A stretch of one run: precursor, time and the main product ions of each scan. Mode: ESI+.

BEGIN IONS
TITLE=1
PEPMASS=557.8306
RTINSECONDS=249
365.021 100
347.011 55
133.085 36
233.075 26
337.107 21
351.176 19
177.114 16
376.111 15
283.166 15
349.193 14
END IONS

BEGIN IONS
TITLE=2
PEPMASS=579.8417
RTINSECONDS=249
133.088 100
177.111 89
367.141 77
366.138 72
365.136 58
337.100 53
144.079 40
387.005 34
267.158 32
233.077 30
END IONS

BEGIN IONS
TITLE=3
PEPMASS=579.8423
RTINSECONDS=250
133.085 100
177.110 57
337.104 48
367.138 47
366.141 47
283.172 34
365.135 34
221.138 24
267.159 24
338.106 20
END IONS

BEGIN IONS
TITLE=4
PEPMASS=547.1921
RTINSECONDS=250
337.103 100
233.077 15
338.107 15
339.109 2
234.077 2
END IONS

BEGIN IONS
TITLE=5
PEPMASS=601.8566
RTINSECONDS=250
133.087 100
365.138 91
177.114 48
407.055 48
89.057 46
283.172 33
219.126 28
232.126 28
166.093 26
253.141 24
END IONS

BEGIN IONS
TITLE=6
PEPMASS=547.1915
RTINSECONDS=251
337.104 100
338.106 19
233.078 15
END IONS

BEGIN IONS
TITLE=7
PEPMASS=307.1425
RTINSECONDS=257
209.069 100
191.059 38
173.048 21
155.039 14
210.073 13
227.079 10
192.061 3
209.037 3
105.001 2
247.069 2
END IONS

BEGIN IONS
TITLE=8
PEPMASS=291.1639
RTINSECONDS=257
193.091 100
209.071 20
194.090 17
273.152 16
175.080 15
157.069 12
191.055 11
231.107 8
195.085 7
255.141 6
END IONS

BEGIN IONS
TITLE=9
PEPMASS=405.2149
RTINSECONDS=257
209.069 100
191.057 20
173.048 12
215.017 8
227.080 8
105.031 7
210.077 7
285.061 6
349.155 5
307.152 5
END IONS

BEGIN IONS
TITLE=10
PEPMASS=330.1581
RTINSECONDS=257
149.059 100
105.033 79
209.067 24
191.057 11
216.110 11
219.104 8
155.038 8
191.107 5
148.979 5
210.066 5
END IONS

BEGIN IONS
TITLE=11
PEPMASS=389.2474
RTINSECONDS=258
389.245 100
209.072 30
273.156 18
173.047 12
231.105 10
193.090 10
281.066 9
227.051 8
167.067 8
247.081 8
END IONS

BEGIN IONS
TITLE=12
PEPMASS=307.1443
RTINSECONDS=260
209.069 100
117.072 14
191.056 12
85.017 10
205.013 9
227.071 9
251.067 8
185.065 7
264.921 7
155.040 7
END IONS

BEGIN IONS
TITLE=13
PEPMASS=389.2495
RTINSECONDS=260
389.250 100
215.031 15
149.139 14
227.084 13
211.096 11
387.246 10
145.103 10
225.051 10
290.983 10
158.904 9
END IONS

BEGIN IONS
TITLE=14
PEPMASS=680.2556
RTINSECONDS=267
365.135 100
337.103 39
366.135 25
338.107 8
367.133 4
335.186 4
633.228 3
501.176 3
END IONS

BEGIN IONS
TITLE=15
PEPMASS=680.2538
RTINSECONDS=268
365.134 100
337.104 39
366.136 21
338.108 13
367.138 7
365.195 5
339.103 4
335.175 3
367.171 2
END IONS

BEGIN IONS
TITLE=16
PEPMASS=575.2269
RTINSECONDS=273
365.136 100
337.104 29
366.138 22
261.114 11
338.098 10
263.160 8
233.079 7
162.069 5
324.077 4
330.175 4
END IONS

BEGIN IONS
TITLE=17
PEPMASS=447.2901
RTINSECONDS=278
447.289 100
233.080 11
251.162 11
235.123 9
107.087 7
148.083 6
236.912 6
308.980 6
219.100 6
404.725 6
END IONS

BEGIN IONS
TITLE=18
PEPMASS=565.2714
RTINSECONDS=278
337.102 100
338.106 38
249.147 16
251.161 9
335.187 6
339.111 5
563.365 4
365.134 3
337.187 3
504.409 3
END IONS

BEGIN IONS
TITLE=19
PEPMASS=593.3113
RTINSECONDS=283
365.131 100
337.106 36
366.137 29
338.107 15
279.108 8
279.152 8
277.176 7
408.224 7
365.192 7
175.989 7
END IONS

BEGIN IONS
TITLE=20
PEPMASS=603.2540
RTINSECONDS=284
365.135 100
366.138 28
261.108 19
262.113 4
243.099 3
367.137 3
337.098 3
215.017 2
END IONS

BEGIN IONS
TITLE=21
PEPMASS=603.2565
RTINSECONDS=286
365.135 100
366.139 22
261.109 19
291.159 8
262.112 8
289.140 7
367.147 4
136.036 4
486.086 4
247.149 4
END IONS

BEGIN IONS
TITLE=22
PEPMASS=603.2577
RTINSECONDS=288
365.136 100
366.136 24
261.108 23
367.138 7
262.111 4
243.103 3
363.176 3
END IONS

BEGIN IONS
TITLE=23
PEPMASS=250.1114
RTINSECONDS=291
105.034 100
199.044 70
239.076 47
221.064 28
181.030 28
200.047 23
201.039 22
222.065 21
133.034 16
164.024 14
END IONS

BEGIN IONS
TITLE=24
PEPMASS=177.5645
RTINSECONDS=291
105.034 100
133.015 28
91.053 14
167.025 13
77.041 12
115.009 11
112.994 11
137.010 11
97.058 10
105.093 9
END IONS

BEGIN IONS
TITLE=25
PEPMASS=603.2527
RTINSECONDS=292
365.135 100
261.108 25
366.137 22
365.196 3
215.026 3
367.144 3
END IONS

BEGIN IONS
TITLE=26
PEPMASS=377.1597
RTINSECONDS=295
258.100 100
215.022 60
295.085 55
197.082 54
313.095 48
179.000 24
197.011 24
277.072 22
160.989 16
209.069 15
END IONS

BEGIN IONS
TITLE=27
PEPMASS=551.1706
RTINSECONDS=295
313.094 100
215.023 96
295.083 67
331.062 57
197.012 45
179.002 32
277.072 31
261.108 24
313.047 24
160.993 18
END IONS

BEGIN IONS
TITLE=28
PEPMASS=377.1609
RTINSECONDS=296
258.101 100
295.084 52
215.019 51
197.082 40
313.096 34
197.010 32
160.989 27
277.070 25
105.032 22
191.059 20
END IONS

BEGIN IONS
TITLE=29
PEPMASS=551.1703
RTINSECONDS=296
295.085 100
313.099 70
331.062 52
333.056 46
215.023 42
277.075 37
197.011 23
314.102 20
261.110 18
163.074 16
END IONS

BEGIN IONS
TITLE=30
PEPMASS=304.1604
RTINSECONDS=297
215.022 100
197.013 54
287.115 42
105.033 31
239.081 25
219.092 22
247.087 22
199.044 19
263.078 17
123.081 17
END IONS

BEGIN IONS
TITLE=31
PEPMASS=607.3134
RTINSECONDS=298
387.202 100
366.138 57
369.193 42
261.107 32
365.132 31
388.203 23
262.114 21
367.140 18
351.183 16
287.114 15
END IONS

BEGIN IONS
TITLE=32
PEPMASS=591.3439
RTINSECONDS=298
353.227 100
261.110 83
354.228 23
371.225 15
365.134 9
271.136 8
337.105 8
335.205 7
262.112 7
372.234 5
END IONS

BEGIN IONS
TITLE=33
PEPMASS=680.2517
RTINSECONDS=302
365.135 100
337.103 43
366.139 21
338.104 11
367.139 5
353.216 2
373.171 2
129.073 2
397.690 2
END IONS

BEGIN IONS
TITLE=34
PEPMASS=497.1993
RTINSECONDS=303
261.108 100
262.111 20
259.094 17
437.176 9
377.151 7
95.049 7
317.135 6
227.125 4
291.147 3
262.169 3
END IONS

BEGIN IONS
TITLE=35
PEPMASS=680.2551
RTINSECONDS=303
365.134 100
337.101 55
366.140 32
338.108 15
337.159 3
367.140 3
262.116 3
467.235 3
339.115 3
335.192 3
END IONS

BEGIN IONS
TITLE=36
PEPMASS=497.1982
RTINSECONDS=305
261.107 100
437.174 25
497.197 12
262.110 9
377.153 9
117.070 9
317.140 7
259.093 7
355.076 6
147.120 6
END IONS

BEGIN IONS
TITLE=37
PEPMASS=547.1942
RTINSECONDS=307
337.104 100
233.076 12
338.105 11
335.182 4
261.107 4
545.285 3
275.180 3
307.151 3
379.114 3
390.010 3
END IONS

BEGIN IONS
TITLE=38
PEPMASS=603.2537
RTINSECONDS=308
365.135 100
366.136 26
259.092 20
261.111 13
367.136 9
262.111 6
260.097 4
470.848 4
347.113 3
284.957 3
END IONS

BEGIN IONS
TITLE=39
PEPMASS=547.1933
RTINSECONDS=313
337.103 100
338.108 21
233.081 20
545.333 4
392.938 4
365.131 3
339.112 3
261.107 3
279.157 3
156.111 3
END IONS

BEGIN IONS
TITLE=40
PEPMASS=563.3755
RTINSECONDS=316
563.374 100
337.104 16
251.129 7
233.078 5
226.913 5
273.160 5
249.157 5
271.072 5
325.207 4
239.045 4
END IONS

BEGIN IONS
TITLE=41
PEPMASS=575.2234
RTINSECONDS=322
337.103 100
365.135 66
261.109 52
338.106 26
262.111 9
366.133 8
201.127 5
259.089 5
339.111 4
263.158 4
END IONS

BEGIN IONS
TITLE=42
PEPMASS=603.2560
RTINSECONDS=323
365.134 100
261.110 29
366.145 24
289.145 14
263.161 11
367.148 10
262.116 10
324.112 8
494.020 8
482.525 7
END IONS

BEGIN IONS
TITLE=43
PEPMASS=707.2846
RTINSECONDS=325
365.134 100
366.142 16
337.102 14
184.075 14
283.157 9
393.224 9
141.089 7
592.796 7
123.077 7
536.192 7
END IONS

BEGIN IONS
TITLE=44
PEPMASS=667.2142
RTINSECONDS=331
353.098 100
337.104 52
354.102 19
338.107 12
355.104 3
335.178 3
227.136 2
335.219 2
609.250 2
END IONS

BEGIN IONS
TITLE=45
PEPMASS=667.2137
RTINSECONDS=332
353.098 100
337.102 52
354.101 19
338.108 9
609.249 4
355.101 3
227.139 2
339.106 2
END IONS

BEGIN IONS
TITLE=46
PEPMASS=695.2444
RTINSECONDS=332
365.134 100
353.096 97
354.100 17
366.135 15
367.140 5
354.192 2
299.105 2
131.080 2
384.113 2
END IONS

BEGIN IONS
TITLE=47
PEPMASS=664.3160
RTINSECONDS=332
353.098 100
337.104 51
354.100 13
338.109 7
165.055 5
149.058 3
335.220 2
END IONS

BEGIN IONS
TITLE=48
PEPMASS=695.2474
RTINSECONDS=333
365.135 100
353.100 83
366.140 31
354.098 16
337.105 8
367.136 6
157.099 5
353.208 5
355.097 5
162.064 4
END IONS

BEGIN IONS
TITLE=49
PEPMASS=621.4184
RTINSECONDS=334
621.417 100
337.104 15
353.096 14
365.138 10
619.361 6
509.680 5
533.903 5
163.079 4
383.041 4
197.152 4
END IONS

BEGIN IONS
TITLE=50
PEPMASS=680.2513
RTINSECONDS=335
365.134 100
337.104 49
366.135 20
338.107 16
353.099 7
367.136 6
365.232 3
493.978 3
354.102 2
363.175 2
END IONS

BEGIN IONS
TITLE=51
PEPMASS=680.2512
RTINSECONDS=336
365.134 100
337.102 66
366.138 25
338.107 17
353.098 9
365.089 4
367.139 4
335.225 4
319.199 3
339.107 3
END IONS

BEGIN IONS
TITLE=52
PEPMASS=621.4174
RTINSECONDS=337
621.419 100
337.102 40
277.172 21
365.133 21
353.095 20
305.210 19
307.186 13
415.223 12
413.219 12
445.037 12
END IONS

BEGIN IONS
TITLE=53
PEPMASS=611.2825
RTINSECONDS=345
365.135 100
366.138 26
269.138 12
338.105 6
337.093 4
367.147 4
369.092 4
363.221 4
486.158 3
533.287 3
END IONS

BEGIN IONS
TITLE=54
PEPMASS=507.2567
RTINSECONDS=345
261.109 100
269.134 16
262.111 13
504.357 9
247.131 6
98.982 6
297.138 5
149.060 5
138.058 5
237.113 5
END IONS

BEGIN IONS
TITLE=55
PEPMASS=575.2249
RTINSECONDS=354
337.102 100
261.109 48
365.134 47
338.105 13
233.076 9
262.109 7
366.141 6
361.202 5
337.168 4
259.111 3
END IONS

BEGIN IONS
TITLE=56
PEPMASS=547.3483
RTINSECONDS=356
337.104 100
338.104 22
233.078 18
125.098 12
545.351 8
234.088 6
227.126 5
383.158 5
171.106 5
261.106 5
END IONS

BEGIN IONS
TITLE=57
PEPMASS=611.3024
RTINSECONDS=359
611.300 100
437.212 56
365.126 36
337.105 26
423.210 19
267.121 16
227.139 13
420.080 12
441.196 12
211.083 11
END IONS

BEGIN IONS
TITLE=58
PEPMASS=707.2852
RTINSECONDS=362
365.136 100
184.073 22
366.137 18
395.206 9
395.163 9
269.149 8
701.959 7
209.077 7
364.111 7
264.223 7
END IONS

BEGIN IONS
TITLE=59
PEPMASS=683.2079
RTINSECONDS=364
337.103 100
365.134 25
338.108 25
217.046 22
366.137 22
369.095 19
339.107 4
149.057 4
335.209 3
218.050 3
END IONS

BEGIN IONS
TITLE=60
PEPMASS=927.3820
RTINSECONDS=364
927.384 100
923.024 36
867.360 19
924.015 14
337.104 8
690.627 7
807.329 7
922.022 6
224.865 6
725.329 6
END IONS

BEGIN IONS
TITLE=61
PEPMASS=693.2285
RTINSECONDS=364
337.103 100
365.139 19
379.113 19
338.102 14
335.211 8
421.200 6
691.374 5
211.139 5
365.099 4
522.105 4
END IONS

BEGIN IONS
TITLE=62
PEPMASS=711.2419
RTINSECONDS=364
365.135 100
366.138 30
369.090 25
365.097 18
217.047 13
271.176 12
365.188 8
367.154 7
337.101 7
379.119 7
END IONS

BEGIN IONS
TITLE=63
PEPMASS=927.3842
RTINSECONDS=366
927.383 100
923.016 20
867.353 15
924.028 9
233.078 8
437.200 8
923.992 7
362.215 5
807.353 5
711.209 5
END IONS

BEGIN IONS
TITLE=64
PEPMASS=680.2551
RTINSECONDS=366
365.134 100
337.105 65
366.141 39
437.193 12
438.198 10
338.106 9
439.202 7
677.445 6
367.142 4
369.097 4
END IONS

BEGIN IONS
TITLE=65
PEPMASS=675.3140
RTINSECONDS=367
437.192 100
365.135 64
337.104 35
438.191 13
163.075 12
673.387 5
227.133 5
131.085 5
439.212 4
336.222 4
END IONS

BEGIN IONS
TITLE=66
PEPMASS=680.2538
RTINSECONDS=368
365.135 100
337.104 59
366.138 22
338.111 13
337.234 6
367.150 4
243.100 4
339.118 3
209.076 3
437.186 3
END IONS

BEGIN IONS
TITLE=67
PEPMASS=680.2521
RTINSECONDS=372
365.135 100
337.103 58
366.137 16
338.110 6
367.139 5
381.128 3
171.099 3
91.050 3
365.225 2
199.131 2
END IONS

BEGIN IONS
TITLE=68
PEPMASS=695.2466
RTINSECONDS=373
381.130 100
337.105 26
382.131 22
383.141 5
338.114 3
365.133 2
335.213 2
410.163 2
231.110 2
END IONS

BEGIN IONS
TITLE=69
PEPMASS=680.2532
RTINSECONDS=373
365.136 100
337.102 58
338.108 19
366.135 14
367.144 4
381.122 4
219.101 3
678.323 2
321.111 2
339.121 2
END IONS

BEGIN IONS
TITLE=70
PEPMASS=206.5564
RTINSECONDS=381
197.013 100
105.033 95
160.990 81
179.002 51
165.995 18
199.041 14
193.981 10
202.016 10
147.981 9
106.026 9
END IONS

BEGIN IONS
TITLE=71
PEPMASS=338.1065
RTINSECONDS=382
105.033 100
219.017 75
150.061 51
129.959 42
149.063 39
114.095 39
237.029 35
206.961 31
237.152 31
182.999 30
END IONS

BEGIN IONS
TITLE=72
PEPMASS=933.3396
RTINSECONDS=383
619.223 100
620.225 35
637.233 15
621.228 12
469.045 6
638.233 4
669.329 3
END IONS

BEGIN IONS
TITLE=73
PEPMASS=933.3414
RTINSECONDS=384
619.223 100
620.227 28
637.235 17
621.223 11
638.234 5
669.336 4
622.225 4
469.040 2
619.320 2
END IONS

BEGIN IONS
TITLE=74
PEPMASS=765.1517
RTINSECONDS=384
469.046 100
451.037 41
470.048 22
452.037 8
337.105 6
371.078 5
471.049 4
389.088 3
453.032 2
END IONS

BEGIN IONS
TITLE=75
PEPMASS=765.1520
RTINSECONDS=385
469.046 100
451.034 42
470.049 21
452.040 9
471.046 8
337.104 4
453.028 4
371.076 3
389.093 3
149.058 2
END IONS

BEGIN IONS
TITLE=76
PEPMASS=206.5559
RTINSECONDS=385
197.011 100
105.032 68
160.989 46
179.001 39
202.014 12
161.996 11
203.021 10
184.000 8
95.084 5
124.075 5
END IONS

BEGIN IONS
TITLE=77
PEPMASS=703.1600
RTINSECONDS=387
407.055 100
389.044 40
409.052 35
408.057 20
391.043 10
390.045 8
410.057 6
285.064 5
425.063 4
149.062 3
END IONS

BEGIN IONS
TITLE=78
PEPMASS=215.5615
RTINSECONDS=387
105.034 100
197.011 72
179.000 51
160.989 42
202.016 22
184.002 18
180.005 10
147.979 10
165.990 8
106.038 7
END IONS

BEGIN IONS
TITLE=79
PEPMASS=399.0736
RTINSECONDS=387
215.022 100
149.059 66
105.034 44
179.006 26
160.992 20
197.010 19
267.051 17
216.026 8
226.058 7
150.065 6
END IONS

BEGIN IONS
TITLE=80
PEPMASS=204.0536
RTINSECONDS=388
105.034 100
197.012 69
179.000 69
202.013 58
160.993 36
165.998 24
117.002 18
147.982 13
157.963 11
189.007 10
END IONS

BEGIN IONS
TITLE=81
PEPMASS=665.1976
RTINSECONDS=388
337.104 100
353.079 58
338.105 17
354.079 12
334.093 6
349.194 6
339.104 6
351.085 5
351.116 4
371.211 2
END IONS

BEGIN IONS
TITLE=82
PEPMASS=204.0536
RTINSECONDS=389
105.033 100
197.011 33
160.989 25
179.000 24
202.015 20
165.994 7
184.003 7
162.100 5
199.029 5
201.983 5
END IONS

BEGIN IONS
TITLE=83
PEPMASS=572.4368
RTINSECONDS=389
337.103 100
261.109 52
313.274 12
338.107 12
149.061 8
133.086 5
105.034 4
399.075 4
179.003 4
493.111 4
END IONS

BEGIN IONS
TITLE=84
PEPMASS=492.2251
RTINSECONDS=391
334.095 100
149.059 20
475.106 17
335.098 12
105.033 8
489.339 6
476.108 5
371.076 5
490.342 4
389.091 3
END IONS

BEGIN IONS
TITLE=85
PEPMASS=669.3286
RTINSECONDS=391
373.226 100
391.233 45
353.076 40
355.216 32
669.328 23
374.226 19
337.102 15
392.236 9
356.218 7
354.077 6
END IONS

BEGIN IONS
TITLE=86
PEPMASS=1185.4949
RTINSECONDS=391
1185.494 100
337.105 25
873.352 9
1181.572 8
589.710 6
123.085 5
760.502 5
564.317 5
396.356 5
558.002 5
END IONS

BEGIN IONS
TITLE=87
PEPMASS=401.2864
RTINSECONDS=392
401.286 100
215.020 18
105.032 14
149.060 11
197.009 8
216.023 8
337.208 7
179.002 5
139.061 3
267.055 3
END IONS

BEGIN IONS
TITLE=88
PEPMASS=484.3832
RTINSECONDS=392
149.060 100
459.127 39
329.085 36
105.034 34
150.061 21
326.114 19
355.103 15
225.064 15
407.162 14
460.134 13
END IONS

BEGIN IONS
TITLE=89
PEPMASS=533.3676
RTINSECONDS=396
533.371 100
531.367 13
305.207 13
393.068 10
267.049 9
243.116 9
261.107 8
337.120 8
434.232 8
487.991 8
END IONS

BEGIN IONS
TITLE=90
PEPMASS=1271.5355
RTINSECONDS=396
1271.529 100
337.111 31
145.101 11
267.128 10
705.182 10
1009.479 10
317.202 9
139.084 9
437.257 8
709.344 8
END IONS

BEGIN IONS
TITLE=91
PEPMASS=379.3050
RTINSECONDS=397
175.014 100
149.053 16
207.088 10
219.135 10
131.013 9
215.032 9
233.084 9
277.162 9
334.968 9
252.068 8
END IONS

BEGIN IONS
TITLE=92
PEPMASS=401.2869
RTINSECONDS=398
401.288 100
345.139 14
215.020 11
219.099 8
147.053 7
105.032 7
225.066 6
241.034 6
331.048 6
107.086 5
END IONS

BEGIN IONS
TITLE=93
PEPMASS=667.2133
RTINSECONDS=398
337.103 100
338.105 17
233.076 11
665.449 6
365.132 6
149.061 4
353.079 4
389.215 4
177.111 3
205.198 3
END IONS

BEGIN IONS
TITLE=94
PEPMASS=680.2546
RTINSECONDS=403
351.119 100
365.135 54
337.102 24
352.124 21
366.139 11
338.106 5
353.125 3
END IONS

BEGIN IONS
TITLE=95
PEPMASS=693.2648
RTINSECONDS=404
365.136 100
351.119 53
366.138 19
352.124 7
660.278 4
367.153 4
243.102 3
149.059 3
439.190 3
337.114 2
END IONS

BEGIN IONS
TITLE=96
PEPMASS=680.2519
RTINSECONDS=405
365.135 100
351.118 65
337.103 42
366.140 21
352.120 9
338.104 8
177.112 5
133.086 3
248.145 2
367.141 2
END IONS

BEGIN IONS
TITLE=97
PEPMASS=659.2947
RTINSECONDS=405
345.179 100
163.073 12
337.103 12
149.060 11
346.176 10
133.086 9
351.117 9
289.113 7
319.223 5
177.112 5
END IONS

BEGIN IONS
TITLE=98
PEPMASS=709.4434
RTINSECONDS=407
133.086 100
337.102 85
365.134 83
177.112 52
366.138 37
175.094 32
397.122 31
247.207 27
245.077 22
221.138 21
END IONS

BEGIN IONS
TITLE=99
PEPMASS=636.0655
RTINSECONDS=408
319.223 100
177.110 53
133.085 52
337.102 40
291.230 30
89.061 25
320.229 21
283.175 21
247.206 19
165.092 18
END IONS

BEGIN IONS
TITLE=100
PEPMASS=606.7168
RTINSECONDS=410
133.085 100
177.111 80
291.229 45
247.203 42
407.202 34
451.230 28
221.138 25
337.103 21
144.077 21
121.064 20
END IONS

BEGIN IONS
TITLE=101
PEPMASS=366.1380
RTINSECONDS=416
366.134 100
105.033 87
329.203 14
160.990 13
231.088 13
119.084 11
199.044 11
218.882 11
155.000 11
187.991 11
END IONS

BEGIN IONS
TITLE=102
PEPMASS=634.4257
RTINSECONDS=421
291.231 100
133.085 100
177.111 78
247.204 63
221.137 32
165.090 32
89.060 23
175.095 21
283.174 21
451.227 20
END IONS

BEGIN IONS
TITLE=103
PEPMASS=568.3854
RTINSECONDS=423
149.059 100
133.085 40
193.085 35
291.231 31
247.203 23
177.110 21
451.229 10
121.066 9
341.099 9
209.117 8
END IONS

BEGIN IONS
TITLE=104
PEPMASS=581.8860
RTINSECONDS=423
133.084 100
291.228 66
177.112 53
247.204 49
121.064 39
89.061 33
165.090 25
209.117 24
191.109 22
265.161 21
END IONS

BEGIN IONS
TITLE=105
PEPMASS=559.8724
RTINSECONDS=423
133.085 100
177.111 88
291.230 82
247.205 78
89.061 43
292.235 33
165.089 33
221.138 28
147.084 22
191.105 20
END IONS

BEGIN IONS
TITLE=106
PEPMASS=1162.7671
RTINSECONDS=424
1162.766 100
291.228 18
365.135 13
133.084 12
479.131 11
89.062 11
177.115 11
1145.727 11
131.073 9
273.227 7
END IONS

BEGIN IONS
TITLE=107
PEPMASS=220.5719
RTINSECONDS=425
215.022 100
105.033 47
197.011 31
160.989 22
179.000 17
202.012 7
180.004 6
147.984 5
199.043 5
184.007 5
END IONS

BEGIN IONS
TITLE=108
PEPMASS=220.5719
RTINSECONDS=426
215.021 100
105.034 68
197.011 30
160.992 16
202.014 13
178.999 10
216.024 6
184.002 5
147.984 4
203.020 3
END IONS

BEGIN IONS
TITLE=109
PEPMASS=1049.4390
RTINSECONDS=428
707.292 100
708.294 36
725.299 22
709.292 14
726.304 12
365.131 5
727.300 4
710.294 4
163.072 2
END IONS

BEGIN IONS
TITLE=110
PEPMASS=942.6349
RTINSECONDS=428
942.633 100
133.085 58
291.229 33
365.134 33
177.112 29
925.603 25
175.096 18
599.015 18
926.614 14
247.207 11
END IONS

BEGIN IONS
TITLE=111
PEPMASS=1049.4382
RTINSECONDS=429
707.291 100
708.293 39
725.304 17
709.292 12
726.305 8
365.136 6
710.291 4
727.303 4
END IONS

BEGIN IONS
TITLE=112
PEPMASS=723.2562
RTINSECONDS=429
381.108 100
382.112 18
383.108 11
365.133 6
379.150 3
427.106 2
END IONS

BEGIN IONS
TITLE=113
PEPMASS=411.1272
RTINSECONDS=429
105.034 100
163.075 42
303.070 23
106.034 22
199.040 15
121.103 13
184.120 11
164.086 10
109.006 10
105.060 10
END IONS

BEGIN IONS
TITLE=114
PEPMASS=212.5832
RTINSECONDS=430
199.044 100
105.033 95
181.031 12
163.024 10
201.044 9
164.025 6
200.044 6
135.056 5
145.014 5
182.036 5
END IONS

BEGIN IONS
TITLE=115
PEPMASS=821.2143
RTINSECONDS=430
497.076 100
479.069 63
498.078 24
365.137 15
817.524 13
366.137 12
375.041 12
480.063 8
163.076 8
177.112 7
END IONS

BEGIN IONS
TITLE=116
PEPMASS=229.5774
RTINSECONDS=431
215.022 100
105.033 49
197.012 29
179.002 15
160.989 15
202.014 11
184.001 6
216.026 5
219.020 3
165.990 3
END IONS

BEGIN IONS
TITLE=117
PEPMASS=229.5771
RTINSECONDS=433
215.022 100
105.033 64
197.010 30
160.989 27
179.001 25
202.013 15
149.058 8
124.088 5
213.079 5
217.019 5
END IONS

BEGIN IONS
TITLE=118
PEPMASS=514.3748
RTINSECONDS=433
362.124 100
163.076 78
133.085 68
177.110 59
503.132 33
301.109 27
327.193 20
399.112 20
496.398 18
495.383 18
END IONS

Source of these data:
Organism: Homo sapiens
MS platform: maXis
Study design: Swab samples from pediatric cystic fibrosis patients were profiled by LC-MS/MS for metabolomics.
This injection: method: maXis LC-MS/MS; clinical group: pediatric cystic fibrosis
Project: Pediatric CF samples
